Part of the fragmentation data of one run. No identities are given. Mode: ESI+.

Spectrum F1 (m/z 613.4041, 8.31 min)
mz,intensity
182.0831,5
193.1205,5
203.0520,5
205.1943,5
210.0731,8
215.0762,5
230.0828,5
243.1340,5
247.0981,5
250.1437,7
301.0834,5
311.1746,5
338.2379,5
339.2334,5
345.1732,6
368.1913,5
405.3495,5
412.3710,17
439.2171,5
443.2807,6
445.3297,5
481.3825,5
552.2786,5
556.3979,5
567.2941,26
596.3855,5
611.2776,14
613.4081,100

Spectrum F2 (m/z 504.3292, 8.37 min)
mz,intensity
181.1291,15
190.1242,34
201.1719,12
209.1163,21
216.0993,15
223.1136,16
236.1293,26
246.1363,12
255.1389,19
274.0838,12
305.1818,13
311.1948,11
332.1795,21
334.1317,15
336.1459,15
344.1523,11
378.2126,16
388.2444,29
391.1908,17
392.2008,41
393.2299,16
415.2874,12
443.2911,11
444.3077,100
445.3099,30
463.3621,17
502.3058,19
504.3335,74

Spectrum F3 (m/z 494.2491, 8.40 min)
mz,intensity
184.0742,6
199.1090,6
207.1118,6
213.1377,10
215.1785,7
232.1308,9
234.0875,7
244.1111,98
245.1162,40
246.1243,11
247.1096,20
256.1112,11
257.1166,21
258.1205,9
259.1310,6
260.1473,10
311.2896,6
348.1783,6
352.9630,6
359.2863,6
364.1727,16
365.1754,6
368.3307,7
378.1915,12
460.4391,6
474.2023,6
492.2661,52
494.2519,100

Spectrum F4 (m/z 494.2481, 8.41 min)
mz,intensity
216.1065,9
228.1273,8
229.0982,5
229.1923,5
231.1048,5
235.1098,7
244.1125,40
245.1126,13
247.1089,13
258.2445,5
260.1434,6
264.1251,6
265.1380,5
305.1966,6
316.1213,5
326.2511,5
361.1805,7
363.1668,6
364.1657,14
378.1825,11
383.1669,5
386.1883,5
394.1694,6
399.8091,5
429.3407,6
464.2316,6
492.2662,100
492.4747,6

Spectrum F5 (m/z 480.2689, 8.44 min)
mz,intensity
244.1129,19
478.2504,98
480.2673,100

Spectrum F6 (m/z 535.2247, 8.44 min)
mz,intensity
197.1410,24
208.0655,14
209.0604,22
221.0989,18
233.1184,12
256.0648,13
264.2298,10
293.0433,11
307.3034,11
331.1171,12
357.2064,11
358.3216,14
361.2421,16
369.2619,11
369.3613,11
385.1465,22
422.2614,12
423.2021,16
453.3454,12
459.3482,15
469.3025,15
475.3104,10
477.0402,13
493.2148,14
504.2528,15
533.4125,15
533.4763,11
535.2269,100

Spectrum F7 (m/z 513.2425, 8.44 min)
mz,intensity
193.0549,20
193.1008,42
194.1118,19
211.0564,15
213.1235,16
219.1096,16
221.0920,23
222.1355,18
231.1185,100
256.1201,17
260.1203,23
261.0585,18
266.0884,16
268.1210,38
321.0409,16
337.1517,17
341.1306,16
361.1220,15
386.1875,23
395.3217,23
399.3900,15
465.4585,17
466.3394,19
495.3304,18
510.3137,29
510.4829,19
511.2747,24
511.4425,30

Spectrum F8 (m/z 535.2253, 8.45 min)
mz,intensity
171.0789,15
186.1045,10
195.0685,10
212.0586,13
213.0854,10
218.0747,12
221.1135,10
251.0878,16
269.1127,10
274.1454,12
283.1287,14
286.1443,12
307.1885,9
313.2730,10
315.1931,11
365.1878,26
366.1896,13
379.2022,10
411.0562,9
423.1997,17
425.1995,12
445.3566,11
453.2990,11
491.3291,10
517.3399,10
533.2043,15
533.2455,12
535.2246,100

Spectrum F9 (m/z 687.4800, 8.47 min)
mz,intensity
197.1514,4
241.1336,4
245.1348,6
261.1317,4
319.1430,6
321.1177,4
335.2177,14
336.2215,5
351.2959,4
359.0948,4
391.2455,7
392.1774,5
392.2473,6
406.2986,7
415.2370,4
453.3347,4
510.4218,5
528.4280,7
531.0663,4
566.5118,5
570.2263,4
589.5157,4
598.4317,6
607.4230,4
629.4121,7
639.4004,4
685.4573,19
687.4810,100

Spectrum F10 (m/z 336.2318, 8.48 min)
mz,intensity
224.1255,6
229.0931,1
236.1399,3
242.8710,1
249.1696,2
251.1503,3
256.2606,3
294.1834,5
306.1952,2
307.1842,2
311.1496,2
313.2067,4
317.2875,3
320.2039,13
321.2067,14
323.1481,3
323.2124,4
325.2372,2
336.2306,100

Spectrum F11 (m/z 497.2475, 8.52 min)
mz,intensity
191.0814,10
217.1008,31
218.1063,11
219.0836,6
219.1179,65
220.1168,21
225.1225,8
228.0948,10
229.1028,100
230.1024,16
231.1144,18
244.1121,23
245.1165,5
247.1107,82
248.1110,13
265.1577,22
299.1962,5
305.1533,14
306.1581,14
345.1569,6
363.1736,6
387.2213,6
388.1995,5
411.3204,6
476.2317,17
479.2374,6
494.2839,23
495.2798,16

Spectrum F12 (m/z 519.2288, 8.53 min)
mz,intensity
192.1006,7
202.1262,5
208.0575,4
215.1810,5
225.0410,4
227.0500,5
233.2079,8
250.1384,4
299.0511,4
303.1674,8
304.1771,4
305.1540,8
306.1580,4
307.1304,5
310.3075,4
315.2599,5
316.1705,4
365.1830,10
405.2373,8
406.2296,5
409.1805,6
415.2529,4
458.3274,6
516.3134,5
516.3448,4
517.3685,18
517.4254,4
519.2278,100

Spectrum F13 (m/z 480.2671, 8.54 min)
mz,intensity
197.1372,3
215.1144,2
218.0977,4
219.1004,3
229.1031,2
230.0967,5
231.0947,2
233.1142,2
234.0963,5
235.0992,4
244.1144,3
245.1182,3
246.1260,6
248.1151,3
249.1114,3
260.1034,2
275.0692,2
277.1090,2
297.1439,2
344.1496,2
345.2119,2
362.1874,2
365.2770,2
365.3116,3
477.3330,4
478.2524,37
478.3349,3
480.2678,100

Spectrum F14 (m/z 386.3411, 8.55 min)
mz,intensity
173.1311,2
201.1635,4
213.1226,3
216.1831,4
217.1924,6
219.2025,2
227.1758,4
244.2139,4
257.2253,2
257.2516,2
260.2012,6
261.1974,3
262.2159,51
263.2208,12
264.2332,7
266.2484,3
267.2136,3
270.9481,3
287.2358,3
318.2881,3
342.2791,6
344.2927,22
345.2961,3
346.3038,2
384.2298,2
384.3249,38
384.3689,4
386.3408,100

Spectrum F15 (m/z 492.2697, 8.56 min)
mz,intensity
221.1685,2
230.1004,2
238.1347,2
243.0447,2
244.1111,13
245.0844,2
245.1178,5
246.1293,5
258.1255,2
259.1273,2
270.1618,2
305.1571,4
309.2569,2
327.1191,2
362.1880,2
365.1880,8
366.1933,3
379.2241,2
387.2672,2
388.2102,4
389.2208,2
411.3083,2
437.8586,2
474.2599,2
476.2343,17
477.2408,3
477.2753,2
492.2689,100

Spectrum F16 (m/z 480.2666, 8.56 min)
mz,intensity
191.1409,2
230.1068,2
232.1140,3
233.0890,4
233.1238,6
233.2260,2
234.0900,23
235.0996,13
236.1026,3
244.1129,3
245.0945,2
245.1152,2
246.1282,3
247.1159,4
248.1108,8
249.1160,5
249.1810,2
256.1173,2
334.3255,2
351.1780,3
362.1469,3
363.1899,3
364.1549,2
365.1635,2
477.3366,3
478.2548,34
478.3404,5
480.2657,100

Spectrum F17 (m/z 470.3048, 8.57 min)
mz,intensity
208.0863,4
235.1153,5
265.1576,100
266.1617,23
275.1959,5
343.2064,66
344.2064,11
345.2097,6
467.2467,4
468.2628,6

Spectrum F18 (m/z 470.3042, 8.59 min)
mz,intensity
209.0916,5
223.1068,6
265.1599,100
266.1623,11
343.2061,56
344.2075,11
451.3165,4
467.3251,6
468.2766,5

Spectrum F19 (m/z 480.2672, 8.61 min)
mz,intensity
180.0878,2
201.1279,1
203.1006,2
216.0994,1
217.0986,4
221.1020,2
223.0978,2
231.1147,2
231.1401,2
232.1129,4
233.1187,9
234.0904,3
237.1076,3
239.1018,1
244.1123,5
245.1161,6
248.1100,3
249.1043,2
263.1245,1
272.1451,2
323.2089,2
349.1814,2
362.1911,2
393.3039,2
402.2247,1
477.3397,5
478.2474,6
480.2676,100

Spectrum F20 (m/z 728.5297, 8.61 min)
mz,intensity
184.0750,52
259.2080,28
261.2249,17
264.2336,30
272.2613,22
276.2319,100
277.2296,39
294.2425,58
336.2791,14
348.2839,19
364.3188,20
365.3245,16
472.4456,13
530.4584,22
532.4553,15
532.4852,18
534.4836,27
548.4545,19
549.4647,20
550.4850,12
588.5074,12
589.5150,34
669.4164,15
685.3149,14
693.4811,19
711.3365,14
725.5261,15
726.4588,15

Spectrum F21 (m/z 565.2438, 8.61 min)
mz,intensity
179.0669,5
183.1363,8
204.0996,5
235.1337,6
237.1185,6
273.1125,5
310.3014,5
325.1192,6
412.2302,5
421.2394,10
452.2271,5
452.2654,5
454.2356,7
475.2489,8
487.3513,5
492.2235,11
503.2426,46
504.2501,9
505.2473,6
515.3096,5
521.2524,32
522.2583,28
534.2147,6
537.2565,23
563.2620,31
563.3448,8
563.4214,5
565.2466,100

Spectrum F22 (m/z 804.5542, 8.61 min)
mz,intensity
178.1582,15
184.0744,100
185.0434,18
313.2732,19
333.2873,17
349.3120,19
379.1962,18
465.2323,14
469.3952,15
512.3511,18
517.4139,14
529.3477,20
572.3043,22
599.5059,43
601.5302,17
618.4354,18
621.4818,95
622.4913,70
623.4932,28
632.3366,18
639.3881,14
702.3664,15
745.4774,46
746.4910,60
747.4899,40
750.5094,23
802.4516,14
804.5457,90

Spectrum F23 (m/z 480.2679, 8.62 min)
mz,intensity
175.1542,1
191.0883,1
208.1516,1
217.0939,2
221.1308,1
231.0813,1
232.1108,2
233.1210,4
234.0922,2
234.1167,1
235.0993,1
235.1340,1
244.1139,5
245.1175,1
248.1013,1
257.1205,1
258.1246,1
276.1725,1
345.1707,1
351.1866,1
364.1541,1
364.2037,2
388.2059,1
477.3318,3
478.2582,4
478.3441,2
478.4561,1
480.2676,100

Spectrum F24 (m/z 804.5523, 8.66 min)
mz,intensity
174.0803,11
184.0724,78
185.1293,10
217.1298,10
221.0829,11
245.2289,12
277.3070,11
293.2126,12
327.1312,11
351.2541,10
421.1742,11
423.1507,11
453.0685,10
465.3521,14
467.3185,11
486.4226,10
507.2265,9
599.5001,14
600.5250,16
621.4821,100
622.4890,25
623.5020,15
684.4564,10
745.4807,74
746.4961,25
747.4902,20
754.5249,18
804.5588,66

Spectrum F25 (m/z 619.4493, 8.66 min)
mz,intensity
182.1099,10
201.1618,13
210.1245,10
232.0944,10
233.0847,9
233.1801,14
253.0956,9
275.2085,10
284.2965,40
309.2287,11
310.2186,10
336.3232,15
357.0432,9
369.3001,9
393.3066,14
406.2218,9
417.3019,8
437.3149,10
445.9458,9
484.3432,9
489.4522,9
520.3083,9
557.3887,8
559.3871,10
563.3234,9
583.4180,11
584.5085,12
617.4165,100

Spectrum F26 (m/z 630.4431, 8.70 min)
mz,intensity
219.1133,46
242.1078,46
245.1103,48
273.1663,41
286.1188,50
295.1881,43
308.1457,80
319.2255,44
331.2155,46
341.3028,44
348.1043,42
348.3217,40
350.1889,40
389.2480,70
421.2545,50
447.2827,91
472.3985,42
503.3079,56
505.3356,48
509.3782,39
531.3738,53
564.3651,52
565.3516,45
593.2610,50
621.4375,42
627.3807,53
628.2844,70
628.4594,100

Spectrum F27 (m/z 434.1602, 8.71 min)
mz,intensity
181.0205,5
183.1144,4
185.1309,5
189.1294,5
193.0992,4
194.1087,4
208.0287,5
211.1109,6
225.1229,4
227.1418,7
228.1762,5
239.1804,4
253.1568,7
254.1571,5
260.0218,21
267.1737,8
269.2317,4
289.2519,5
300.0512,6
316.0840,51
318.0740,7
321.1231,4
324.3359,4
378.0965,100
379.0992,28
387.3783,4
418.1683,11
434.1577,68

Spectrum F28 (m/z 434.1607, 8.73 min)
mz,intensity
177.0570,6
183.1240,4
193.0986,4
211.1140,7
253.1561,11
260.0177,14
261.0270,6
267.1825,4
268.1748,5
316.0819,42
317.0828,4
318.0743,7
356.1205,5
378.0964,100
379.1008,16
380.0849,6
415.2400,4
432.2998,5
434.1635,56

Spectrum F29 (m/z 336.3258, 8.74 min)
mz,intensity
177.1631,15
181.1622,6
191.1793,6
195.0877,4
195.1816,7
198.1887,7
209.2113,5
210.1866,12
212.1986,3
212.2409,20
213.2370,6
219.2080,4
223.0995,4
224.1327,8
225.1623,4
227.1884,4
236.2349,2
237.2241,18
238.2226,5
247.2364,4
254.2484,28
255.2528,10
256.2630,21
267.2436,5
307.3046,6
320.2146,4
334.3069,8
336.3229,100

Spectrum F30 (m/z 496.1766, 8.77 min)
mz,intensity
167.9922,7
185.0956,4
246.1291,6
248.1136,9
251.0619,5
262.1184,18
263.1271,7
300.0540,17
301.0549,7
315.1761,15
316.1784,6
329.1821,7
378.0976,100
379.1050,32
380.1013,8
403.2327,6
418.1274,16
419.1260,9
463.3167,9
493.2695,9
494.2451,12
494.2838,64
496.1747,96

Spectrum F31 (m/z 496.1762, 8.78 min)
mz,intensity
244.1126,6
248.1064,13
249.1142,5
260.0175,6
262.1260,7
300.0500,13
315.1768,8
378.0977,100
379.1012,9
380.1023,6
418.1288,21
419.1312,6
493.2654,12
494.2797,31
496.1762,60

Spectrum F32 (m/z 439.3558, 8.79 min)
mz,intensity
173.1311,21
174.0537,18
191.1771,32
199.1519,22
202.1734,17
203.1817,73
207.0872,17
207.1718,24
207.2025,25
209.1461,24
215.1807,36
220.1802,19
241.1583,19
243.2155,20
249.1838,20
257.1879,24
263.1790,19
285.1057,20
285.1839,17
300.1915,19
351.0953,19
363.3043,19
382.2638,29
408.3224,21
421.3371,16
423.3560,24
437.4142,19
439.3495,100

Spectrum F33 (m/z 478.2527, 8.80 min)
mz,intensity
189.1209,2
223.0596,2
229.1065,6
230.1135,2
231.1095,3
235.2061,2
241.0715,2
244.1116,10
245.1156,5
246.0298,3
246.1262,5
247.1120,5
248.1126,3
256.1714,2
269.1859,2
287.1706,2
289.2894,2
326.0519,2
327.2538,2
362.1913,3
363.1788,3
363.2104,2
388.2155,2
394.3546,2
418.3667,3
441.4014,2
475.3346,2
478.2537,100

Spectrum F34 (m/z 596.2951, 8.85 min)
mz,intensity
190.1204,5
231.1341,4
235.0892,4
243.2150,4
244.1112,27
245.1143,8
253.2060,4
257.1182,5
284.2955,5
286.1393,5
310.3260,6
311.3133,4
312.3270,6
317.2869,5
348.1685,4
350.1490,6
351.1558,4
359.1662,6
360.1763,5
361.1826,6
364.1673,9
408.1789,5
480.2441,5
481.2471,7
526.3955,5
536.2595,5
594.3148,7
596.2930,100

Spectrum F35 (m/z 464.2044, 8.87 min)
mz,intensity
174.0647,5
193.0973,6
209.1288,6
214.1629,7
226.1677,5
231.0365,5
235.1494,5
236.1510,5
237.0791,4
250.1435,5
254.2403,4
268.0859,8
269.0876,5
298.1689,5
315.1453,5
341.1093,5
346.1248,34
347.1180,5
350.0005,5
386.1584,34
387.1573,5
405.2899,5
406.3108,5
415.4299,6
430.3649,5
449.3350,6
462.4102,18
464.2045,100

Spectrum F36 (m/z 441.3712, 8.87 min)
mz,intensity
173.1299,58
184.2375,58
191.1770,52
197.1327,38
201.1254,53
203.1856,82
205.1990,42
215.1752,74
217.1944,54
217.8244,54
221.1158,49
225.1277,38
225.1628,56
226.1773,42
229.1561,66
261.2254,42
293.2510,54
297.2330,39
302.2536,37
311.3214,36
358.2430,45
399.0005,39
415.0938,45
423.3723,37
426.3469,56
438.4009,62
439.3261,40
439.4147,100

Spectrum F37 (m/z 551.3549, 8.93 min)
mz,intensity
185.0776,44
185.1168,19
186.0842,13
199.1457,10
223.1396,10
225.1319,9
234.1279,14
238.0786,10
248.1616,9
307.2035,8
309.1554,9
309.2576,8
335.2685,11
353.3088,9
369.2088,9
378.3172,10
379.2185,11
416.3574,11
439.2303,23
491.3410,24
492.3304,17
516.3444,10
529.3505,9
531.4009,16
534.4152,11
544.8980,11
549.3975,11
551.3584,100

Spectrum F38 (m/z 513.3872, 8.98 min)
mz,intensity
187.1102,3
199.1470,4
202.0783,3
204.0861,3
205.1211,3
215.0946,5
215.1273,3
221.0979,4
233.1142,4
245.1141,5
249.1289,3
261.1668,3
299.1407,3
348.2941,4
396.1122,3
413.2976,10
414.3108,3
431.3104,40
432.2625,3
432.3124,14
453.2930,3
456.3994,3
479.9311,3
486.3164,4
510.3016,4
510.4499,3
511.3940,5
513.3894,100

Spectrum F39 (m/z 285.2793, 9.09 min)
mz,intensity
224.1115,30
246.0931,15
256.1688,18
269.1508,100
270.1516,10
283.3096,20

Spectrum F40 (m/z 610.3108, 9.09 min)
mz,intensity
213.1660,4
231.2181,5
236.1134,4
244.1125,35
245.1139,9
245.1367,4
248.1049,5
257.1221,4
258.1262,4
263.1068,4
286.0213,4
360.1746,5
361.1772,5
364.1720,13
378.1799,9
477.2288,4
480.2349,10
489.1430,4
494.2498,8
507.3640,22
547.2715,12
548.2668,6
592.2883,5
607.2875,30
607.3951,4
608.3221,23
608.4104,12
610.3109,100

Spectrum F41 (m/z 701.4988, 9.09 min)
mz,intensity
184.0743,18
203.1096,4
210.1430,5
225.2273,5
266.0781,4
277.1549,5
327.2621,4
337.1765,5
343.0979,4
346.0998,4
350.2396,4
365.2354,5
375.1220,4
375.2606,5
391.1077,7
391.2621,5
425.3376,4
525.4186,4
548.3578,4
561.4897,5
562.4921,7
575.5089,5
663.4758,6
671.4784,4
699.3579,5
699.4749,57
699.9731,49
701.5005,100

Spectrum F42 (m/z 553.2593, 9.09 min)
mz,intensity
202.1243,18
207.0653,27
213.1653,20
221.0460,37
234.1171,28
244.1355,18
246.2288,25
262.2045,24
263.2357,24
265.1574,17
341.2267,28
346.1784,18
356.1206,18
357.2405,18
365.2590,17
376.2101,29
386.2772,62
396.4446,17
419.3260,19
439.2289,19
443.2624,19
467.3829,19
491.3221,26
492.3843,18
493.3799,17
550.6354,55
551.3596,100
551.6303,18

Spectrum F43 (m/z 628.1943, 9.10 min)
mz,intensity
207.0322,5
223.0627,22
225.0454,24
248.1257,6
266.1399,21
267.0005,8
268.9818,5
281.0496,14
285.0094,30
286.0123,10
287.0098,5
299.0642,50
300.0636,14
301.0582,10
303.0169,5
341.0202,7
355.0696,100
356.0719,47
357.0631,19
359.0271,19
360.0318,10
361.0243,6
373.0852,6
429.0898,9
431.0823,5
464.3004,5
625.4254,7
626.3428,5

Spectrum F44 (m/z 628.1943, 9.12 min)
mz,intensity
223.0627,48
225.0434,37
226.0434,9
227.0215,8
248.1289,15
266.1383,17
266.9985,16
281.0507,13
283.1148,6
285.0078,32
287.0054,12
297.0821,7
299.0632,40
300.0598,7
303.0204,11
335.2549,7
338.3400,8
341.0144,19
355.0693,100
356.0697,22
357.0653,23
359.0287,23
373.0869,8
382.2286,7
429.0942,10
463.3020,7
625.3124,8
626.3301,11

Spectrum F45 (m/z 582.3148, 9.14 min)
mz,intensity
202.1221,1
203.1793,1
209.0432,1
222.0690,1
238.1021,1
244.1126,2
246.1259,1
294.0106,1
297.1124,1
307.2201,1
308.2930,3
313.2864,1
326.3366,1
341.3017,1
347.2659,1
353.1642,1
377.2594,1
460.3790,1
464.2393,1
467.2885,1
476.6934,1
486.9215,1
519.4055,1
566.5009,1
579.3729,1
579.4248,1
580.3913,2
582.3158,100

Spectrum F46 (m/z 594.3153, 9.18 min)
mz,intensity
202.0792,1
215.0479,1
244.1120,4
245.1119,1
279.1121,1
280.1973,1
301.2170,1
346.1794,1
359.2286,1
364.1669,1
397.3874,1
432.3177,1
478.2428,1
479.3840,1
483.3041,1
487.3191,1
517.2579,1
536.1893,1
563.2716,1
579.4103,1
591.3917,1
591.4935,1
592.3016,1
592.4823,1
594.3157,100

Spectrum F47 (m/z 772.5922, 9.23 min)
mz,intensity
184.0741,79
231.2127,8
245.2262,12
247.2414,16
257.2265,36
258.2269,5
274.2534,49
275.2376,71
276.2381,19
280.2652,20
282.2805,11
283.2814,7
292.2630,83
293.2625,16
300.2893,100
301.2941,27
310.2754,22
311.2786,5
364.3221,12
376.3198,5
380.3116,7
392.3507,6
556.5087,25
574.5176,58
575.5219,21
576.5135,6
592.5309,13
593.5330,13

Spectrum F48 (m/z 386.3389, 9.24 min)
mz,intensity
191.1446,8
193.1824,8
198.1787,12
206.1884,8
207.1154,10
207.1767,7
208.1721,16
208.2097,12
213.1612,8
219.2125,7
222.1816,18
229.1309,7
262.2097,9
266.2440,8
269.2293,9
271.2462,31
272.2656,14
280.2605,8
289.2505,15
290.2415,12
294.2888,9
306.2803,34
307.2828,14
308.2923,10
322.3071,13
337.0720,7
384.3204,14
386.3442,100

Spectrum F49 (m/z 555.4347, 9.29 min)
mz,intensity
181.1284,4
190.1215,13
208.1320,14
218.1172,5
236.1280,100
237.1299,14
254.1382,36
391.2806,23
392.2855,6

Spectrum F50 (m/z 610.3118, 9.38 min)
mz,intensity
244.1116,16
258.1268,8
364.1646,12
365.1732,6
378.1891,8
608.3312,100
608.4199,6
608.4736,5

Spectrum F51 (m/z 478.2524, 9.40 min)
mz,intensity
180.0705,3
187.1034,4
192.1376,4
210.1331,4
211.0929,5
220.0078,4
225.0397,3
230.1032,4
231.1340,4
232.1210,7
247.1321,3
306.1583,3
313.0843,4
318.1428,3
322.1351,5
343.1633,3
347.3513,3
348.1745,3
358.1557,3
365.3584,4
374.2657,4
378.2890,3
401.3543,4
404.3313,5
417.3326,4
475.3319,4
476.2319,16
478.2507,100

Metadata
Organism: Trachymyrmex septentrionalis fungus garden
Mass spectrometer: maXis
Study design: Fungus garden samples from the ant Trachymyrmex septentrionalis were collected at several sites and extracted for untargeted LC-MS/MS. The data serve as a test set for the Network Annotation Propagation tool, with no experimental comparison.
Sample: method: C18 reversed phase, ESI, maXis Q-TOF; extract: dichloromethane/methanol; material: fungus garden
Study: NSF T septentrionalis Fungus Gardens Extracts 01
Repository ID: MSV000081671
